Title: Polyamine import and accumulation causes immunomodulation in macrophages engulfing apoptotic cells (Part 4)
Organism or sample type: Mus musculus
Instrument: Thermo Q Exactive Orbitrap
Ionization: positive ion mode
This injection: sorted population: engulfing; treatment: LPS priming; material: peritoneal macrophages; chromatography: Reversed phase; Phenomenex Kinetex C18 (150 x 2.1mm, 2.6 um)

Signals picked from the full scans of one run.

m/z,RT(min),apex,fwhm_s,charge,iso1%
349.017,4.85,5.3e4,5,-,-
119.957,4.85,5.2e4,5,-,-
137.096,4.85,5.1e4,5,-,-
211.169,4.85,4.6e4,3,-,-
111.024,4.86,6.6e4,8,-,-
115.039,4.86,6.8e4,3,-,-
86.024,4.89,6.5e4,7,-,-
289.926,4.89,4.5e4,3,-,-
88.525,4.91,6.6e4,12,-,-
117.074,4.91,5.8e4,16,-,-
113.024,4.91,5.0e4,2,-,-
113.960,4.92,1.2e5,7,-,-
115.039,4.92,6.7e4,5,-,-
129.055,4.92,5.8e4,2,-,-
171.959,4.92,5.5e4,7,-,-
235.959,4.92,5.4e4,3,-,-
197.117,4.92,5.2e4,2,-,-
190.979,4.92,5.1e4,4,-,-
83.536,4.94,5.8e4,3,-,-
113.096,4.94,5.7e4,4,-,-
191.001,4.95,6.4e4,4,-,-
159.965,4.96,1.2e5,3,-,-
119.026,4.96,6.8e4,8,-,-
179.493,4.96,5.7e4,6,-,-
173.956,4.96,5.2e4,2,-,-
110.025,4.96,4.9e4,5,-,-
140.032,4.97,5.0e4,3,-,-
102.128,4.97,4.9e4,3,-,-
